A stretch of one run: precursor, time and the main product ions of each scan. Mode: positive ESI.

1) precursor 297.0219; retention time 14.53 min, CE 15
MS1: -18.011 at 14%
<pre>
284.031 ; intensité 93
283.026 ; intensité 86
282.876 ; intensité 100
281.183 ; intensité 133
281.055 ; intensité 84
267.035 ; intensité 147
265.233 ; intensité 111
265.020 ; intensité 161
253.203 ; intensité 82
252.088 ; intensité 129
248.987 ; intensité 190
216.925 ; intensité 118
213.072 ; intensité 97
198.918 ; intensité 999
196.139 ; intensité 97
196.132 ; intensité 86
193.109 ; intensité 229
192.098 ; intensité 100
190.097 ; intensité 115
182.924 ; intensité 104
182.106 ; intensité 75
178.997 ; intensité 236
178.948 ; intensité 82
176.128 ; intensité 115
145.079 ; intensité 90
137.071 ; intensité 147
132.048 ; intensité 79
109.066 ; intensité 115
</pre>

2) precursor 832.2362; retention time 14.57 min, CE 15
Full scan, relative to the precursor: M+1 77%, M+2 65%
<pre>
832.243 ; intensité 95
775.846 ; intensité 42
713.769 ; intensité 61
503.111 ; intensité 60
430.084 ; intensité 44
429.091 ; intensité 94
401.986 ; intensité 62
400.987 ; intensité 108
357.064 ; intensité 135
356.077 ; intensité 80
356.069 ; intensité 171
355.070 ; intensité 999
342.020 ; intensité 92
341.040 ; intensité 48
341.018 ; intensité 226
341.010 ; intensité 44
326.976 ; intensité 75
326.964 ; intensité 42
283.051 ; intensité 74
283.044 ; intensité 42
282.050 ; intensité 71
281.052 ; intensité 643
266.999 ; intensité 179
222.083 ; intensité 89
221.083 ; intensité 459
207.034 ; intensité 121
207.030 ; intensité 116
147.067 ; intensité 96
</pre>

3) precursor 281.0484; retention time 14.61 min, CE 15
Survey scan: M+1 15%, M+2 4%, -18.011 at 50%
<pre>
271.958 ; intensité 146
267.056 ; intensité 240
267.003 ; intensité 124
251.966 ; intensité 153
249.724 ; intensité 104
248.988 ; intensité 280
238.139 ; intensité 148
234.938 ; intensité 168
225.053 ; intensité 146
222.937 ; intensité 124
219.982 ; intensité 100
216.927 ; intensité 311
202.051 ; intensité 124
200.098 ; intensité 102
199.917 ; intensité 442
199.799 ; intensité 282
198.919 ; intensité 999
196.935 ; intensité 163
181.109 ; intensité 95
177.909 ; intensité 90
175.084 ; intensité 117
152.082 ; intensité 124
134.099 ; intensité 153
130.069 ; intensité 112
129.030 ; intensité 112
125.995 ; intensité 97
123.127 ; intensité 185
110.061 ; intensité 141
</pre>

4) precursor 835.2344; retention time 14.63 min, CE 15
<pre>
835.232 ; intensité 245
814.176 ; intensité 174
792.057 ; intensité 254
756.302 ; intensité 193
745.981 ; intensité 200
632.577 ; intensité 180
554.347 ; intensité 167
504.110 ; intensité 293
457.279 ; intensité 296
417.035 ; intensité 225
400.982 ; intensité 196
357.073 ; intensité 376
357.064 ; intensité 473
355.072 ; intensité 999
344.012 ; intensité 180
343.007 ; intensité 181
342.015 ; intensité 184
341.019 ; intensité 235
341.008 ; intensité 174
330.965 ; intensité 184
283.050 ; intensité 184
282.051 ; intensité 424
281.052 ; intensité 602
268.998 ; intensité 490
266.997 ; intensité 196
221.086 ; intensité 415
207.033 ; intensité 567
147.067 ; intensité 502
</pre>

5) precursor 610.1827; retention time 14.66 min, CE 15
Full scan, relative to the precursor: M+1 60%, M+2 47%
<pre>
595.474 ; intensité 75
464.362 ; intensité 88
450.051 ; intensité 129
415.037 ; intensité 239
401.978 ; intensité 118
400.988 ; intensité 142
400.980 ; intensité 81
384.950 ; intensité 79
382.798 ; intensité 94
372.357 ; intensité 118
357.072 ; intensité 237
356.080 ; intensité 73
356.070 ; intensité 221
355.068 ; intensité 999
326.967 ; intensité 316
283.265 ; intensité 193
281.050 ; intensité 884
268.991 ; intensité 74
268.001 ; intensité 138
267.994 ; intensité 267
267.000 ; intensité 947
251.970 ; intensité 81
250.971 ; intensité 106
222.080 ; intensité 79
221.084 ; intensité 537
205.056 ; intensité 68
149.046 ; intensité 125
147.065 ; intensité 202
</pre>

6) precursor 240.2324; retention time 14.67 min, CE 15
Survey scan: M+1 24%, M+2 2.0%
<pre>
226.067 ; intensité 395
223.028 ; intensité 209
199.018 ; intensité 165
197.934 ; intensité 220
195.163 ; intensité 362
191.091 ; intensité 220
181.090 ; intensité 285
180.995 ; intensité 207
179.116 ; intensité 220
177.000 ; intensité 680
176.992 ; intensité 318
165.108 ; intensité 296
162.094 ; intensité 285
156.963 ; intensité 165
150.083 ; intensité 351
149.974 ; intensité 439
145.075 ; intensité 176
143.965 ; intensité 252
143.085 ; intensité 252
138.950 ; intensité 699
133.050 ; intensité 187
128.064 ; intensité 999
127.060 ; intensité 165
123.957 ; intensité 241
116.109 ; intensité 241
108.081 ; intensité 318
</pre>

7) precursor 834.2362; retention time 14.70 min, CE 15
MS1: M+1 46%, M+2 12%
<pre>
834.231 ; intensité 148
798.642 ; intensité 132
737.681 ; intensité 99
735.055 ; intensité 108
430.089 ; intensité 122
402.985 ; intensité 146
357.070 ; intensité 400
357.059 ; intensité 160
356.069 ; intensité 592
355.070 ; intensité 999
343.015 ; intensité 158
342.026 ; intensité 102
342.015 ; intensité 183
341.018 ; intensité 400
326.964 ; intensité 161
283.052 ; intensité 238
282.051 ; intensité 408
281.055 ; intensité 278
281.048 ; intensité 321
268.996 ; intensité 131
266.996 ; intensité 207
223.080 ; intensité 170
222.085 ; intensité 161
221.087 ; intensité 216
221.081 ; intensité 307
207.032 ; intensité 332
149.046 ; intensité 279
147.066 ; intensité 194
</pre>

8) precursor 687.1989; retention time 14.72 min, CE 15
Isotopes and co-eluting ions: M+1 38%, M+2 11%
<pre>
687.196 ; intensité 156
647.010 ; intensité 145
622.998 ; intensité 188
432.085 ; intensité 315
431.090 ; intensité 571
430.087 ; intensité 613
357.068 ; intensité 301
356.081 ; intensité 204
356.069 ; intensité 403
355.069 ; intensité 425
344.019 ; intensité 259
343.015 ; intensité 999
342.018 ; intensité 556
341.014 ; intensité 162
308.361 ; intensité 181
281.054 ; intensité 344
268.000 ; intensité 184
267.003 ; intensité 177
251.967 ; intensité 152
249.989 ; intensité 145
223.080 ; intensité 142
222.081 ; intensité 163
221.084 ; intensité 177
212.143 ; intensité 198
207.033 ; intensité 306
149.064 ; intensité 223
149.048 ; intensité 181
147.066 ; intensité 234
</pre>

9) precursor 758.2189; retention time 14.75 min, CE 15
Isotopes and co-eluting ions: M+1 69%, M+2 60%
<pre>
758.218 ; intensité 134
504.107 ; intensité 54
503.112 ; intensité 86
503.097 ; intensité 83
430.089 ; intensité 69
429.089 ; intensité 160
415.035 ; intensité 188
359.029 ; intensité 57
356.068 ; intensité 93
355.070 ; intensité 154
343.017 ; intensité 66
342.018 ; intensité 131
341.017 ; intensité 499
327.962 ; intensité 58
326.967 ; intensité 98
326.960 ; intensité 71
324.988 ; intensité 54
283.049 ; intensité 100
282.058 ; intensité 116
282.051 ; intensité 353
281.051 ; intensité 999
266.998 ; intensité 99
222.082 ; intensité 58
221.085 ; intensité 249
208.032 ; intensité 50
207.033 ; intensité 278
184.073 ; intensité 51
147.067 ; intensité 160
</pre>

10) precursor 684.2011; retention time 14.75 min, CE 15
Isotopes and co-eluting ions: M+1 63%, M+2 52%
<pre>
684.194 ; intensité 61
432.085 ; intensité 45
431.088 ; intensité 76
430.090 ; intensité 94
429.089 ; intensité 356
429.081 ; intensité 155
400.981 ; intensité 110
359.031 ; intensité 38
356.068 ; intensité 60
355.069 ; intensité 443
343.014 ; intensité 255
342.023 ; intensité 111
342.012 ; intensité 178
341.017 ; intensité 999
324.988 ; intensité 40
283.054 ; intensité 37
282.051 ; intensité 39
281.056 ; intensité 118
281.048 ; intensité 109
267.996 ; intensité 54
266.998 ; intensité 260
248.119 ; intensité 37
223.062 ; intensité 43
222.082 ; intensité 59
221.084 ; intensité 345
207.033 ; intensité 470
149.045 ; intensité 125
147.066 ; intensité 213
</pre>

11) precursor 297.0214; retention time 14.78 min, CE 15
<pre>
282.047 ; intensité 371
274.956 ; intensité 371
268.035 ; intensité 342
267.188 ; intensité 342
266.999 ; intensité 323
252.196 ; intensité 533
252.102 ; intensité 228
250.964 ; intensité 219
248.993 ; intensité 354
242.116 ; intensité 238
240.965 ; intensité 390
224.106 ; intensité 295
216.925 ; intensité 419
206.136 ; intensité 361
198.915 ; intensité 999
193.109 ; intensité 485
182.027 ; intensité 285
180.943 ; intensité 295
180.104 ; intensité 276
169.111 ; intensité 228
154.088 ; intensité 304
140.073 ; intensité 942
137.072 ; intensité 323
133.014 ; intensité 447
130.040 ; intensité 216
121.079 ; intensité 209
115.005 ; intensité 314
109.078 ; intensité 342
</pre>

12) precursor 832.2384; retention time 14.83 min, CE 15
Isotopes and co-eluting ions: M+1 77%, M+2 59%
<pre>
832.238 ; intensité 134
820.935 ; intensité 72
811.322 ; intensité 87
736.109 ; intensité 88
642.269 ; intensité 49
431.082 ; intensité 47
429.091 ; intensité 63
415.042 ; intensité 108
400.985 ; intensité 96
400.976 ; intensité 60
357.068 ; intensité 146
356.077 ; intensité 200
356.070 ; intensité 174
355.070 ; intensité 810
342.021 ; intensité 84
341.019 ; intensité 270
283.048 ; intensité 119
282.051 ; intensité 258
281.125 ; intensité 45
281.051 ; intensité 999
267.000 ; intensité 433
223.079 ; intensité 47
222.086 ; intensité 165
221.085 ; intensité 668
207.035 ; intensité 136
207.025 ; intensité 56
148.064 ; intensité 50
147.065 ; intensité 136
</pre>

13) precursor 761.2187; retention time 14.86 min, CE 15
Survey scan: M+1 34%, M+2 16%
<pre>
761.224 ; intensité 250
505.105 ; intensité 399
504.104 ; intensité 214
432.096 ; intensité 182
431.082 ; intensité 254
417.037 ; intensité 430
416.030 ; intensité 300
415.031 ; intensité 330
357.063 ; intensité 175
343.020 ; intensité 209
343.008 ; intensité 549
342.016 ; intensité 192
341.021 ; intensité 306
326.983 ; intensité 205
324.985 ; intensité 293
283.048 ; intensité 999
282.049 ; intensité 517
281.055 ; intensité 471
281.048 ; intensité 669
268.999 ; intensité 263
266.999 ; intensité 179
222.082 ; intensité 238
221.087 ; intensité 442
209.028 ; intensité 430
184.076 ; intensité 336
151.044 ; intensité 177
149.046 ; intensité 422
147.066 ; intensité 794
</pre>

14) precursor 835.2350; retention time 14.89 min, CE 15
<pre>
824.917 ; intensité 256
722.257 ; intensité 282
677.205 ; intensité 222
675.069 ; intensité 235
627.002 ; intensité 380
548.625 ; intensité 380
517.674 ; intensité 329
487.521 ; intensité 295
429.088 ; intensité 525
418.038 ; intensité 478
416.043 ; intensité 419
401.983 ; intensité 233
358.073 ; intensité 275
357.067 ; intensité 945
356.067 ; intensité 453
355.076 ; intensité 284
355.067 ; intensité 767
344.016 ; intensité 282
283.049 ; intensité 349
281.052 ; intensité 516
281.044 ; intensité 360
266.997 ; intensité 790
223.085 ; intensité 466
222.092 ; intensité 317
222.083 ; intensité 244
221.085 ; intensité 999
207.034 ; intensité 235
131.036 ; intensité 231
</pre>

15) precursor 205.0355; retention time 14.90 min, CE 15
<pre>
193.145 ; intensité 896
192.144 ; intensité 423
192.138 ; intensité 999
191.096 ; intensité 72
190.089 ; intensité 88
180.999 ; intensité 119
179.123 ; intensité 169
178.966 ; intensité 119
178.120 ; intensité 213
177.120 ; intensité 116
177.110 ; intensité 120
176.107 ; intensité 539
164.102 ; intensité 75
163.096 ; intensité 274
162.991 ; intensité 135
162.984 ; intensité 132
162.092 ; intensité 125
160.107 ; intensité 59
156.981 ; intensité 75
152.106 ; intensité 138
150.092 ; intensité 100
148.113 ; intensité 91
148.079 ; intensité 59
136.073 ; intensité 66
131.063 ; intensité 69
123.094 ; intensité 119
122.959 ; intensité 59
106.048 ; intensité 69
</pre>

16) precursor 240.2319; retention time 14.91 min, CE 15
<pre>
240.231 ; intensité 900
225.000 ; intensité 324
222.084 ; intensité 225
213.131 ; intensité 267
207.105 ; intensité 408
204.051 ; intensité 422
200.996 ; intensité 267
195.110 ; intensité 310
192.981 ; intensité 267
191.006 ; intensité 253
190.961 ; intensité 352
189.051 ; intensité 422
187.112 ; intensité 267
184.923 ; intensité 324
183.105 ; intensité 267
179.101 ; intensité 478
178.965 ; intensité 225
168.080 ; intensité 310
167.072 ; intensité 253
156.119 ; intensité 408
154.094 ; intensité 577
154.032 ; intensité 238
139.950 ; intensité 999
139.054 ; intensité 422
127.098 ; intensité 225
120.938 ; intensité 225
108.042 ; intensité 211
105.072 ; intensité 332
</pre>

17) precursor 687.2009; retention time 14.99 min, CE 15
<pre>
687.197 ; intensité 223
433.087 ; intensité 308
432.084 ; intensité 296
431.087 ; intensité 512
431.073 ; intensité 214
430.095 ; intensité 235
409.776 ; intensité 226
402.978 ; intensité 397
357.070 ; intensité 444
355.068 ; intensité 359
345.018 ; intensité 324
344.015 ; intensité 516
343.015 ; intensité 597
342.017 ; intensité 999
341.019 ; intensité 663
326.982 ; intensité 287
284.054 ; intensité 204
283.046 ; intensité 226
282.047 ; intensité 212
270.006 ; intensité 207
266.994 ; intensité 308
222.086 ; intensité 269
221.084 ; intensité 586
209.029 ; intensité 223
208.028 ; intensité 207
207.031 ; intensité 462
149.062 ; intensité 207
147.066 ; intensité 601
</pre>

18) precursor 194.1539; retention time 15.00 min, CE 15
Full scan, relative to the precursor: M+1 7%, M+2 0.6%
<pre>
181.062 ; intensité 59
179.155 ; intensité 140
179.081 ; intensité 49
178.072 ; intensité 62
174.976 ; intensité 68
164.110 ; intensité 41
164.105 ; intensité 33
156.962 ; intensité 597
151.065 ; intensité 55
151.052 ; intensité 40
138.951 ; intensité 999
138.094 ; intensité 36
137.118 ; intensité 28
137.107 ; intensité 47
136.974 ; intensité 49
136.080 ; intensité 60
135.045 ; intensité 108
130.068 ; intensité 59
120.943 ; intensité 140
118.065 ; intensité 45
109.086 ; intensité 70
108.082 ; intensité 49
</pre>

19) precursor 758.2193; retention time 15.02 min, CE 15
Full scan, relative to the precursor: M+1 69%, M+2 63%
<pre>
758.229 ; intensité 59
758.214 ; intensité 115
504.100 ; intensité 56
503.106 ; intensité 135
430.092 ; intensité 105
429.095 ; intensité 112
429.084 ; intensité 53
416.037 ; intensité 63
415.035 ; intensité 172
355.070 ; intensité 151
343.015 ; intensité 103
342.020 ; intensité 140
341.017 ; intensité 546
327.966 ; intensité 83
326.966 ; intensité 203
283.048 ; intensité 143
282.053 ; intensité 194
282.046 ; intensité 93
281.051 ; intensité 999
267.000 ; intensité 126
266.995 ; intensité 56
265.017 ; intensité 74
222.086 ; intensité 97
221.085 ; intensité 288
207.033 ; intensité 148
149.044 ; intensité 85
147.069 ; intensité 96
147.066 ; intensité 196
</pre>

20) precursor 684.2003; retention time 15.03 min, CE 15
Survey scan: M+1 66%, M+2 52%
<pre>
684.200 ; intensité 181
431.093 ; intensité 106
431.083 ; intensité 60
430.094 ; intensité 116
430.083 ; intensité 94
429.089 ; intensité 510
400.984 ; intensité 72
356.072 ; intensité 90
355.072 ; intensité 281
355.064 ; intensité 207
344.013 ; intensité 54
343.020 ; intensité 172
343.011 ; intensité 106
342.024 ; intensité 134
342.015 ; intensité 281
341.017 ; intensité 999
325.986 ; intensité 97
324.984 ; intensité 116
282.053 ; intensité 61
281.050 ; intensité 276
268.996 ; intensité 94
266.998 ; intensité 350
222.087 ; intensité 152
221.084 ; intensité 492
208.036 ; intensité 72
207.032 ; intensité 413
149.045 ; intensité 80
147.065 ; intensité 190
</pre>

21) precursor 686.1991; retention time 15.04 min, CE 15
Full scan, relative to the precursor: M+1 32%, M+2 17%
<pre>
686.204 ; intensité 266
432.091 ; intensité 149
431.091 ; intensité 308
430.094 ; intensité 187
429.087 ; intensité 338
402.976 ; intensité 129
401.987 ; intensité 208
400.986 ; intensité 185
357.069 ; intensité 303
356.069 ; intensité 377
355.072 ; intensité 187
343.022 ; intensité 229
343.014 ; intensité 936
342.016 ; intensité 766
341.024 ; intensité 721
341.016 ; intensité 999
282.052 ; intensité 220
282.046 ; intensité 135
281.050 ; intensité 259
267.995 ; intensité 149
266.996 ; intensité 238
225.044 ; intensité 142
223.087 ; intensité 136
222.086 ; intensité 223
221.086 ; intensité 893
208.033 ; intensité 264
207.033 ; intensité 497
147.066 ; intensité 363
</pre>

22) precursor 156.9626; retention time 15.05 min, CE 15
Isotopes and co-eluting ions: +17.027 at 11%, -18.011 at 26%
<pre>
142.954 ; intensité 688
138.952 ; intensité 583
133.066 ; intensité 999
</pre>

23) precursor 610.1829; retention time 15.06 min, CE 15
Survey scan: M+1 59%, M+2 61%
<pre>
451.107 ; intensité 89
415.031 ; intensité 77
401.992 ; intensité 112
401.981 ; intensité 110
400.986 ; intensité 144
386.951 ; intensité 84
384.955 ; intensité 108
357.071 ; intensité 115
357.064 ; intensité 172
356.071 ; intensité 241
356.062 ; intensité 133
355.069 ; intensité 999
341.015 ; intensité 100
327.963 ; intensité 110
326.964 ; intensité 112
286.010 ; intensité 80
282.055 ; intensité 210
281.050 ; intensité 379
268.998 ; intensité 82
267.997 ; intensité 117
266.998 ; intensité 705
251.971 ; intensité 80
250.984 ; intensité 78
222.084 ; intensité 173
221.084 ; intensité 514
205.050 ; intensité 85
148.067 ; intensité 80
147.066 ; intensité 392
</pre>

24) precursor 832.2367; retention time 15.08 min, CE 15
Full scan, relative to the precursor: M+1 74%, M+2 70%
<pre>
832.236 ; intensité 131
505.106 ; intensité 32
430.082 ; intensité 31
429.089 ; intensité 123
415.035 ; intensité 72
400.986 ; intensité 95
357.068 ; intensité 157
356.070 ; intensité 304
355.069 ; intensité 999
343.017 ; intensité 39
342.018 ; intensité 62
341.017 ; intensité 319
327.966 ; intensité 31
326.966 ; intensité 82
283.049 ; intensité 61
282.051 ; intensité 137
281.051 ; intensité 495
268.995 ; intensité 36
267.997 ; intensité 88
266.998 ; intensité 190
265.021 ; intensité 30
223.083 ; intensité 52
222.088 ; intensité 56
222.083 ; intensité 58
221.084 ; intensité 409
207.033 ; intensité 120
149.047 ; intensité 43
147.067 ; intensité 149
</pre>

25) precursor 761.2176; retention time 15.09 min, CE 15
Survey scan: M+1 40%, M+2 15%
<pre>
761.221 ; intensité 151
505.111 ; intensité 174
505.100 ; intensité 196
504.109 ; intensité 135
431.094 ; intensité 136
417.033 ; intensité 144
415.040 ; intensité 91
357.067 ; intensité 151
355.063 ; intensité 109
343.015 ; intensité 213
342.023 ; intensité 99
342.014 ; intensité 135
341.020 ; intensité 422
328.964 ; intensité 108
326.983 ; intensité 85
326.960 ; intensité 113
301.057 ; intensité 90
284.053 ; intensité 146
283.049 ; intensité 999
282.051 ; intensité 508
281.051 ; intensité 962
223.084 ; intensité 104
222.083 ; intensité 101
221.085 ; intensité 308
209.032 ; intensité 111
207.033 ; intensité 264
148.066 ; intensité 101
147.068 ; intensité 155
</pre>

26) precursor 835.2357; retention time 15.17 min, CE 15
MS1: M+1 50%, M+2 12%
<pre>
835.229 ; intensité 264
431.085 ; intensité 100
417.045 ; intensité 85
417.033 ; intensité 81
416.030 ; intensité 71
400.988 ; intensité 118
359.064 ; intensité 97
358.070 ; intensité 138
357.067 ; intensité 829
356.071 ; intensité 654
355.070 ; intensité 999
343.015 ; intensité 207
342.017 ; intensité 197
341.016 ; intensité 275
328.963 ; intensité 144
327.963 ; intensité 96
283.048 ; intensité 415
282.050 ; intensité 537
281.049 ; intensité 855
268.996 ; intensité 107
267.999 ; intensité 273
266.999 ; intensité 353
223.082 ; intensité 141
222.086 ; intensité 295
221.089 ; intensité 159
221.084 ; intensité 537
207.034 ; intensité 157
147.065 ; intensité 191
</pre>

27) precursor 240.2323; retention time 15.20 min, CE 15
<pre>
240.228 ; intensité 999
228.078 ; intensité 148
227.142 ; intensité 259
226.254 ; intensité 157
224.116 ; intensité 139
198.915 ; intensité 139
198.030 ; intensité 139
197.095 ; intensité 166
197.046 ; intensité 204
194.979 ; intensité 305
191.002 ; intensité 435
179.117 ; intensité 185
172.116 ; intensité 139
169.831 ; intensité 139
166.102 ; intensité 333
164.069 ; intensité 222
150.933 ; intensité 185
138.950 ; intensité 740
136.110 ; intensité 204
124.052 ; intensité 333
121.100 ; intensité 314
104.986 ; intensité 139
102.941 ; intensité 148
</pre>

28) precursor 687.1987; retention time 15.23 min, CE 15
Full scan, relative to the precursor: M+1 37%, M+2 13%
<pre>
687.197 ; intensité 189
431.095 ; intensité 230
431.089 ; intensité 495
431.078 ; intensité 198
430.086 ; intensité 216
402.978 ; intensité 123
373.804 ; intensité 136
357.067 ; intensité 282
356.065 ; intensité 345
355.070 ; intensité 324
344.015 ; intensité 211
343.016 ; intensité 999
342.019 ; intensité 390
341.017 ; intensité 871
326.983 ; intensité 134
283.054 ; intensité 130
283.045 ; intensité 219
282.048 ; intensité 179
281.053 ; intensité 375
268.997 ; intensité 391
267.000 ; intensité 589
221.086 ; intensité 373
209.034 ; intensité 115
209.025 ; intensité 120
207.031 ; intensité 416
149.063 ; intensité 251
147.067 ; intensité 369
135.819 ; intensité 119
</pre>

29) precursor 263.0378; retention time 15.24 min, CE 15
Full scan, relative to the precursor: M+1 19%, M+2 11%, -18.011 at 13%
<pre>
248.984 ; intensité 441
247.153 ; intensité 976
238.735 ; intensité 395
235.130 ; intensité 465
223.054 ; intensité 697
222.940 ; intensité 813
219.075 ; intensité 627
215.077 ; intensité 651
210.991 ; intensité 602
209.129 ; intensité 441
207.061 ; intensité 441
205.095 ; intensité 697
202.159 ; intensité 511
201.907 ; intensité 674
193.134 ; intensité 395
192.980 ; intensité 391
192.104 ; intensité 441
176.985 ; intensité 534
176.120 ; intensité 441
175.083 ; intensité 743
165.143 ; intensité 999
152.090 ; intensité 372
151.863 ; intensité 465
143.916 ; intensité 372
142.947 ; intensité 511
135.078 ; intensité 434
127.040 ; intensité 441
112.076 ; intensité 488
</pre>

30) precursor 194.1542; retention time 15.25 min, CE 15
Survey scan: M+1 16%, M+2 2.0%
<pre>
178.123 ; intensité 36
178.075 ; intensité 67
177.114 ; intensité 77
176.106 ; intensité 191
175.127 ; intensité 60
165.112 ; intensité 36
156.963 ; intensité 608
153.020 ; intensité 67
151.111 ; intensité 72
150.088 ; intensité 48
148.037 ; intensité 48
146.095 ; intensité 67
141.099 ; intensité 36
139.027 ; intensité 153
138.954 ; intensité 999
138.136 ; intensité 117
137.970 ; intensité 67
136.115 ; intensité 38
136.088 ; intensité 132
136.065 ; intensité 120
134.098 ; intensité 53
129.072 ; intensité 62
123.069 ; intensité 89
121.088 ; intensité 57
110.061 ; intensité 77
</pre>

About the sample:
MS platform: Waters SYNAPT G2-S
